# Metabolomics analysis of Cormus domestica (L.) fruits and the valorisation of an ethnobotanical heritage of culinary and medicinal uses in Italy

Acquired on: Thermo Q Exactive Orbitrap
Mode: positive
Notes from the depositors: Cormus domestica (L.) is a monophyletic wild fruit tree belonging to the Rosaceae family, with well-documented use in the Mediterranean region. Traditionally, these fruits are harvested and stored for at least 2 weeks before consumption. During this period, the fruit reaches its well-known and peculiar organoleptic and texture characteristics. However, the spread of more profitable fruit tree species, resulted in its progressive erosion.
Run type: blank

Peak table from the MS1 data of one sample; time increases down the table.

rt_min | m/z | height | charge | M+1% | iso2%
13.10 | 154.968 | 1.3e6 | - | - | -
13.10 | 271.913 | 1.3e6 | - | - | -
13.10 | 350.881 | 1.1e6 | - | - | -
13.10 | 318.855 | 1.1e6 | - | - | -
13.10 | 159.976 | 1.1e6 | - | - | -
13.10 | 316.858 | 9.0e5 | - | - | -
13.10 | 320.854 | 8.7e5 | - | - | -
13.10 | 290.954 | 8.5e5 | - | - | -
13.10 | 419.315 | 7.4e5 | - | - | -
13.10 | 142.943 | 7.0e5 | - | - | -
13.11 | 167.963 | 2.6e6 | - | - | -
13.11 | 109.958 | 2.0e6 | - | - | -
13.11 | 110.978 | 1.6e6 | - | - | -
13.11 | 591.495 | 1.4e6 | - | - | -
13.11 | 266.845 | 1.1e6 | - | - | -
13.11 | 316.874 | 9.6e5 | - | - | -
13.11 | 380.822 | 8.9e5 | - | - | -
13.11 | 425.214 | 8.1e5 | - | - | -
13.11 | 309.869 | 7.7e5 | - | - | -
13.11 | 122.096 | 2.1e6 | - | - | -
13.11 | 193.995 | 1.8e6 | - | - | -
13.11 | 308.926 | 8.5e5 | - | - | -
13.11 | 388.341 | 7.4e5 | - | - | -
13.11 | 333.239 | 7.1e5 | - | - | -
13.12 | 116.990 | 1.3e6 | - | - | -
13.12 | 199.989 | 1.1e6 | - | - | -
13.12 | 183.063 | 9.1e5 | - | - | -
13.12 | 170.096 | 7.8e5 | - | - | -
13.12 | 278.245 | 6.8e5 | - | - | -
13.12 | 116.972 | 2.4e6 | - | - | -
13.12 | 161.969 | 1.9e6 | - | - | -
13.12 | 152.969 | 1.9e6 | - | - | -
13.12 | 259.066 | 1.7e6 | - | - | -
13.12 | 181.000 | 1.1e6 | - | - | -
13.12 | 113.096 | 9.7e5 | - | - | -
13.12 | 180.033 | 9.4e5 | - | - | -
13.12 | 91.956 | 9.0e5 | - | - | -
13.13 | 203.993 | 9.0e5 | - | - | -
13.13 | 283.263 | 8.5e5 | - | - | -
13.13 | 185.988 | 7.3e5 | - | - | -
